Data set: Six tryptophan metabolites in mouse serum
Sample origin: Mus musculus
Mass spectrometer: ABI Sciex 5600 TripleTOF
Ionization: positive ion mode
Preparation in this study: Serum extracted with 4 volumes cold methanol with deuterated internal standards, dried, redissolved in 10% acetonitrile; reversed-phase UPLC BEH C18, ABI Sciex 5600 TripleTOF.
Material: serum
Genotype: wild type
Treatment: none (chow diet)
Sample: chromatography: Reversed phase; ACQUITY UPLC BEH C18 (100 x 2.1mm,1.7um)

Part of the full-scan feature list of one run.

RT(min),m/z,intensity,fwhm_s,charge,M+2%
8.51,82.996,7.6e1,21,-,-
8.55,567.335,7.4e2,13,-,-
8.55,281.136,4.8e2,10,-,-
8.55,96.960,2.4e2,62,-,-
8.55,368.024,2.2e2,21,-,-
8.55,186.956,1.9e2,28,-,-
8.55,113.963,1.8e2,44,-,-
8.55,117.934,1.7e2,60,-,-
8.55,901.312,1.1e2,28,-,-
8.55,71.929,1.0e2,28,-,-
8.59,449.271,5.6e2,21,-,-
8.59,191.106,2.8e2,8,-,-
8.59,209.117,2.6e2,13,-,-
8.59,994.370,2.0e2,23,-,-
8.59,213.110,1.5e2,18,-,-
8.59,83.996,1.5e2,49,-,-
8.59,128.950,1.4e2,36,-,-
8.63,197.114,9.4e2,10,-,-
8.63,993.618,1.1e2,21,-,-
8.76,264.179,3.6e2,16,-,-
8.76,389.086,3.6e2,18,-,-
8.76,319.742,1.8e2,18,-,-
8.81,590.173,1.3e3,13,-,-
8.81,837.325,1.2e3,16,-,-
8.81,266.128,1.2e3,13,-,-
8.81,268.288,1.1e3,16,-,-
8.81,143.107,9.4e2,8,-,-
8.81,327.176,7.7e2,16,-,-
8.81,553.224,6.6e2,16,-,-
8.81,193.122,2.0e2,23,-,-
8.81,299.141,1.5e2,28,-,-
8.85,611.360,7.9e2,13,-,-
8.85,249.109,6.4e2,16,-,-
8.85,217.104,2.6e2,23,-,-
8.89,140.067,2.4e2,23,-,-
8.89,161.095,2.2e2,36,-,-
8.89,318.073,2.0e2,16,-,-
8.89,119.085,1.3e2,49,-,-
8.94,305.068,4.7e2,18,-,-
8.98,313.160,1.2e3,16,-,-
8.98,273.169,6.6e2,16,-,-
8.98,655.386,3.0e2,16,-,-
8.98,359.104,2.7e2,18,-,-
8.98,55.008,1.8e2,109,-,-
8.98,227.127,1.5e2,34,-,-
9.02,537.322,8.1e2,16,-,-
9.02,195.098,5.2e2,8,-,-
9.02,375.234,4.4e2,21,-,-
9.02,155.104,2.6e2,8,-,-
9.02,186.220,1.9e2,28,-,-
9.07,253.140,7.4e2,16,-,-
9.07,295.151,5.2e2,13,-,-
9.07,570.340,5.1e2,10,-,-
9.07,173.079,1.7e2,28,-,-
9.07,195.912,1.1e2,23,-,-
9.07,156.965,1.1e2,36,-,-
9.11,209.114,5.7e2,26,-,-
9.15,255.155,4.8e2,13,-,-
9.15,355.172,4.3e2,13,-,-
9.15,293.134,4.0e2,23,-,-
9.15,201.112,2.9e2,8,-,-
9.15,208.942,1.1e2,36,-,-
9.20,341.157,3.4e2,18,-,-
9.20,285.169,3.1e2,26,-,-
9.20,361.202,3.0e2,13,-,-
9.20,315.178,2.9e2,18,-,-
9.20,297.170,2.5e2,41,-,-
9.20,283.151,2.3e2,18,-,-
9.20,122.963,1.9e2,57,-,-
9.20,163.075,1.5e2,23,-,-
9.20,190.933,1.3e2,23,-,-
9.20,108.080,8.7e1,26,-,-
9.20,55.934,7.8e1,26,-,-
9.20,116.071,7.3e1,18,-,-
9.20,179.104,6.2e1,16,-,-
9.24,251.126,5.2e2,10,-,-
9.24,581.349,4.7e2,16,1,-
9.24,297.166,3.5e2,41,-,-
9.24,419.262,2.2e2,16,-,-
9.24,60.044,1.8e2,85,-,-
9.24,186.956,1.5e2,31,-,-
9.24,84.995,1.3e2,13,-,-
9.24,159.962,1.0e2,16,-,-
9.24,98.960,9.4e1,31,-,-
9.28,263.124,8.4e1,23,-,-
9.33,283.115,9.4e2,8,-,-
9.33,335.125,2.5e2,34,-,-
9.33,613.243,2.4e2,13,-,-
9.33,288.113,1.9e2,23,2,-
9.33,522.892,1.6e2,13,-,-
9.33,383.211,1.6e2,18,-,-
9.33,223.132,1.5e2,16,-,-
9.33,535.773,1.2e2,16,-,-
9.37,341.193,1.0e3,13,-,-
9.37,211.095,3.1e2,13,-,-
9.37,615.237,1.7e2,18,-,-
9.37,303.119,1.2e2,18,-,-
9.37,279.118,1.1e2,26,-,-
9.41,281.135,1.2e3,13,1,-
9.41,241.143,3.1e2,16,-,-
9.41,277.140,3.0e2,23,-,-
9.41,625.375,2.8e2,23,-,-
9.45,72.937,1.1e2,52,-,-
9.54,854.092,5.4e2,16,-,-
9.54,853.968,5.4e2,10,-,-
9.54,975.678,5.2e2,10,-,-
9.54,853.838,5.0e2,10,2,-
9.54,759.195,4.9e2,16,-,-
9.54,287.611,4.0e2,28,-,-
9.54,759.082,4.0e2,13,-,-
9.54,327.141,3.0e2,16,-,-
9.54,286.613,2.9e2,26,-,-
9.54,853.715,2.8e2,16,-,-
9.54,325.161,2.6e2,16,-,-
9.54,237.111,1.7e2,10,-,-
9.54,289.141,1.0e2,28,-,-
9.58,295.151,1.2e3,10,-,-
9.58,298.140,8.6e2,16,2,-
9.58,800.398,8.6e2,10,2,-
9.58,535.268,7.3e2,10,-,-
9.58,297.118,7.2e2,13,-,-
9.58,811.390,7.1e2,10,2,-
9.58,276.103,6.8e2,26,2,-
9.58,918.628,6.8e2,10,-,-
9.58,571.215,6.7e2,13,-,-
9.58,918.501,6.6e2,10,-,-
9.58,524.747,6.5e2,16,2,-
9.58,784.929,6.0e2,10,2,-
9.58,975.959,6.0e2,13,-,-
9.58,520.269,5.9e2,18,-,-
9.58,545.723,5.6e2,18,-,-
9.58,759.307,5.3e2,16,-,-
9.58,306.125,5.1e2,18,2,-
9.58,551.198,5.1e2,13,-,-
9.58,628.246,5.0e2,13,-,-
9.58,533.749,5.0e2,10,2,-
9.58,918.376,4.4e2,16,-,-
9.58,812.895,3.9e2,10,2,-
9.58,607.438,3.8e2,10,-,-
9.58,450.267,3.6e2,13,-,-
9.58,873.821,3.3e2,13,-,-
9.58,273.169,3.2e2,13,-,-
9.58,570.713,3.0e2,16,-,-
9.58,557.253,3.0e2,16,-,-
9.58,545.255,2.7e2,16,-,-
9.58,569.715,2.5e2,10,-,-
9.58,337.252,2.5e2,18,-,-
9.58,277.609,2.5e2,18,-,-
9.58,803.901,2.4e2,13,-,-
9.58,545.015,2.4e2,16,-,-
9.58,285.612,2.4e2,23,-,-
9.58,564.911,2.2e2,13,-,-
9.58,119.086,1.9e2,18,-,-
9.58,249.185,1.6e2,16,-,-
9.58,518.223,1.5e2,18,-,-
9.58,807.410,1.2e2,16,-,-
9.63,307.126,1.2e3,13,2,-
9.63,296.617,1.1e3,13,-,-
9.63,553.745,7.3e2,13,-,-
9.63,572.217,7.3e2,13,1,-
9.63,277.626,6.6e2,13,2,-
9.63,795.924,6.5e2,10,2,-
9.63,610.234,5.8e2,10,-,-
9.63,554.745,5.6e2,21,-,-
9.63,267.098,5.5e2,26,2,-
9.63,308.126,5.4e2,16,-,-
9.63,854.214,5.3e2,16,-,-
9.63,504.765,4.6e2,10,-,-
9.63,669.401,3.9e2,13,-,-
9.63,561.723,3.5e2,16,-,-
9.63,637.196,3.3e2,13,-,-
9.63,209.115,3.2e2,10,-,-
9.63,806.905,3.2e2,13,-,-
9.63,271.152,3.2e2,16,-,-
9.63,335.126,3.1e2,13,-,-
9.63,290.149,3.1e2,13,-,-
9.63,478.756,2.8e2,16,-,-
9.63,413.266,2.8e2,18,-,-
9.63,786.433,2.7e2,10,-,-
9.63,618.219,2.6e2,21,-,-
9.63,149.023,2.3e2,21,-,-
9.63,918.998,1.9e2,18,-,-
9.63,833.881,1.6e2,10,-,-
9.63,535.307,1.4e2,21,-,-
9.63,82.997,1.4e2,16,-,-
9.63,280.101,1.1e2,26,-,-
9.67,427.193,4.9e2,16,-,-
9.67,211.131,2.6e2,16,-,-
9.67,277.107,2.0e2,21,-,-
9.67,315.179,1.9e2,34,-,-
9.67,279.156,1.9e2,31,-,-
9.67,128.950,1.2e2,52,-,-
9.71,251.125,7.4e2,13,-,-
9.76,568.203,2.0e2,21,-,-
9.80,355.108,1.2e3,10,-,-
9.80,225.148,1.0e3,8,-,-
9.80,305.132,1.0e3,8,-,-
9.80,315.087,7.6e2,21,-,-
9.80,215.127,7.1e2,8,-,-
9.80,299.121,7.0e2,13,-,-
9.80,478.262,3.5e2,13,-,-
9.80,531.309,1.9e2,13,-,-
9.80,307.259,1.3e2,28,-,-
9.84,558.249,3.2e2,34,-,-
9.84,551.337,2.8e2,18,-,-
9.84,117.934,1.9e2,10,-,-
9.84,55.934,9.3e1,36,-,-
9.84,69.993,7.6e1,36,-,-
9.89,536.263,1.3e3,31,-,-
9.89,413.177,5.0e2,16,-,-
9.89,551.345,3.1e2,23,-,-
9.89,307.263,3.0e2,34,-,-
9.89,373.186,2.4e2,26,-,-
9.89,190.932,1.5e2,21,-,-
9.93,229.143,6.2e2,21,-,-
9.93,163.077,1.2e2,18,-,-
9.97,312.086,1.2e3,8,-,-
9.97,139.111,4.2e2,13,-,-
9.97,931.669,3.7e2,8,-,-
9.97,98.961,9.1e1,26,-,-
10.02,478.259,5.0e2,18,-,-
10.02,595.364,4.3e2,13,-,-
10.02,479.254,2.8e2,10,-,-
10.02,355.173,2.6e2,18,-,-
10.02,237.148,1.8e2,10,-,-
10.06,288.188,1.1e3,18,-,-
10.10,464.281,1.3e3,18,1,-
10.10,185.117,1.2e3,10,-,-
10.10,500.301,5.2e2,16,-,-
10.10,389.250,3.9e2,16,-,-
10.10,128.951,7.8e1,26,-,-
10.15,930.765,9.5e2,8,-,-
10.15,974.689,8.0e2,8,-,-
10.15,971.802,7.9e2,8,-,-
10.15,932.362,6.2e2,16,-,-
10.15,537.267,6.2e2,28,-,-
10.15,977.999,3.4e2,16,-,-
10.15,639.387,2.4e2,16,-,-
10.15,990.147,2.3e2,18,-,-
10.15,977.143,2.2e2,23,-,-
10.15,978.460,2.2e2,16,-,-
10.15,933.972,2.0e2,21,-,-
10.15,974.905,2.0e2,13,-,-
10.15,84.994,1.5e2,31,-,-
10.15,935.453,1.4e2,16,-,-
10.19,929.964,1.2e3,8,-,-
10.19,932.466,3.6e2,8,-,-
10.19,932.263,2.6e2,18,-,-
10.19,934.565,2.4e2,10,-,-
10.19,191.127,1.8e2,8,-,-
10.23,934.167,3.8e2,10,-,-
10.32,233.114,6.9e2,13,-,-
10.40,875.824,1.3e3,18,-,-
10.40,988.257,1.2e3,10,3,-
10.40,972.468,1.2e3,13,-,-
10.40,988.698,1.2e3,13,-,-
10.40,967.378,1.2e3,10,-,-
10.40,988.480,1.1e3,16,-,-
10.40,988.812,9.4e2,13,-,-
10.40,982.578,7.6e2,10,-,-
10.40,978.801,6.2e2,16,-,-
10.40,875.422,6.1e2,13,-,-
10.40,879.214,5.2e2,18,-,-
10.40,960.472,4.8e2,18,-,-
10.40,978.682,4.7e2,13,3,-
10.40,981.359,4.2e2,34,-,-
10.40,981.566,4.0e2,18,-,-
10.40,988.032,3.9e2,26,-,-
10.40,979.464,3.9e2,23,-,-
10.40,982.011,3.6e2,18,1,-
10.40,989.137,3.5e2,28,-,-
10.40,983.918,3.4e2,16,-,-
10.40,425.168,3.3e2,18,-,-
10.40,984.906,3.0e2,18,3,-
10.40,987.569,3.0e2,18,-,-
10.40,879.827,2.7e2,23,-,-
10.40,994.463,2.5e2,10,-,-
10.40,981.132,2.5e2,21,-,-
10.40,985.793,2.1e2,34,-,-
10.40,993.363,1.8e2,16,-,-
10.45,974.910,1.2e3,26,3,-
10.45,975.135,1.1e3,21,3,-
10.45,976.021,9.1e2,23,3,-
10.45,956.579,8.9e2,18,-,-
10.45,980.577,6.8e2,13,-,-
10.45,989.016,5.7e2,18,-,-
10.45,273.169,5.6e2,10,-,-
10.45,876.127,5.3e2,18,-,-
10.45,980.905,5.2e2,16,-,-
10.45,983.346,5.0e2,16,1,-
10.45,978.584,5.0e2,10,-,-
10.45,982.798,4.9e2,21,-,-
10.45,960.693,4.5e2,16,-,-
10.45,283.151,4.4e2,10,-,-
10.45,978.908,4.1e2,16,3,-
10.45,984.464,4.0e2,21,-,-
10.45,977.266,4.0e2,21,-,-
10.45,980.462,3.9e2,21,-,-
10.45,977.816,3.9e2,31,3,-
10.45,990.799,3.8e2,18,-,-
10.45,986.241,3.6e2,18,-,-
10.45,967.478,3.6e2,16,-,-
10.45,980.021,3.3e2,21,3,-
10.45,966.139,2.6e2,21,-,-
10.45,807.561,2.5e2,23,-,-
10.45,991.457,2.4e2,21,-,-
10.45,991.249,1.9e2,18,3,-
10.49,361.185,1.2e3,18,-,-
10.49,947.902,1.2e3,21,-,-
10.49,987.021,2.5e2,26,-,-
10.49,984.559,1.2e2,23,-,-
10.53,971.468,1.2e3,18,-,-
10.53,973.583,9.9e2,18,-,-
10.53,311.145,9.2e2,18,-,-
10.53,971.580,6.3e2,23,-,-
10.53,978.362,3.5e2,13,-,-
10.53,877.217,3.3e2,21,-,-
10.53,877.818,3.3e2,18,-,-
10.53,982.125,2.0e2,23,-,-
10.53,986.921,1.9e2,21,-,-
10.53,993.577,1.7e2,31,-,-
10.58,974.350,9.4e2,10,3,-
10.58,974.239,6.6e2,13,3,-
10.58,968.026,5.9e2,18,-,-
10.58,973.693,5.5e2,23,-,-
10.58,973.806,5.4e2,13,-,-
10.58,986.587,4.2e2,13,-,-
10.58,974.020,3.2e2,21,-,-
10.58,980.792,2.6e2,23,-,-
10.62,236.162,2.3e2,23,-,-
10.62,981.021,2.1e2,28,-,-
10.66,974.805,1.3e3,26,-,-
10.71,387.201,1.1e3,8,-,-
10.71,229.143,1.0e3,10,-,-
10.71,995.933,1.7e2,21,-,-
10.75,325.162,9.8e2,18,-,-
10.75,383.202,7.9e2,10,-,-
10.75,343.209,2.7e2,31,-,-
10.75,280.188,2.1e2,10,-,-
10.79,326.102,3.2e2,13,-,-
10.79,157.070,3.1e2,13,-,-
10.79,979.691,1.9e2,23,-,-
10.84,349.090,1.2e3,13,-,-
10.84,296.229,1.2e3,13,-,-
10.84,302.175,1.0e3,16,-,-
10.84,523.285,9.7e2,13,-,-
10.84,483.295,7.6e2,23,-,-
10.84,514.285,1.4e2,21,-,-
10.88,984.363,1.1e3,16,-,-
10.88,807.572,1.0e3,18,-,-
10.88,988.241,9.2e2,18,-,-
10.88,980.358,9.1e2,18,-,-
10.88,973.250,9.1e2,10,-,-
10.88,697.423,7.7e2,10,-,-
10.88,353.229,6.9e2,18,-,-
10.88,108.080,3.0e2,18,-,-
10.88,185.115,3.0e2,21,-,-
10.88,53.014,2.9e2,21,-,-
10.88,56.012,2.7e2,13,-,-
10.88,69.993,2.4e2,18,-,-
10.88,329.194,1.3e2,21,-,-
10.92,522.283,1.0e3,21,-,-
10.92,544.263,3.1e2,26,-,-
10.92,393.223,2.1e2,18,-,-
11.01,383.204,8.6e2,16,-,-
11.01,319.154,6.3e2,18,-,-
11.01,271.123,1.9e2,28,-,-
11.05,253.140,1.3e3,8,-,-
11.05,542.752,9.2e2,13,2,-
11.05,572.216,8.0e2,18,-,-
11.05,341.192,7.5e2,18,-,-
11.05,800.395,5.1e2,21,2,-
11.05,535.270,5.1e2,10,-,-
11.05,357.189,5.0e2,28,-,-
11.05,281.108,4.7e2,18,-,-
11.05,276.103,3.6e2,18,2,-
11.05,301.199,3.3e2,13,-,-
11.05,259.616,3.1e2,16,-,-
11.05,564.911,3.1e2,10,-,-
11.05,427.192,3.0e2,18,-,-
11.05,382.225,1.8e2,26,-,-
11.05,468.503,1.7e2,13,-,-
11.10,554.245,1.3e3,18,1,-
11.10,551.198,8.6e2,16,1,-
11.10,280.110,7.6e2,16,-,-
11.10,613.241,6.3e2,13,1,-
11.10,287.611,5.4e2,10,-,-
11.10,267.098,5.4e2,16,2,-
11.10,533.187,4.6e2,13,-,-
11.10,785.473,4.1e2,10,-,-
11.10,455.224,3.2e2,21,-,-
11.10,637.194,3.2e2,26,-,-
11.10,279.108,3.1e2,18,-,-
11.10,526.288,2.9e2,26,-,-
11.10,598.211,2.5e2,10,-,-
11.10,323.182,2.5e2,23,-,-
11.10,534.250,2.4e2,13,-,-
11.10,741.454,2.2e2,21,-,-
11.10,829.903,2.1e2,10,-,-
11.10,367.207,1.5e2,21,-,-
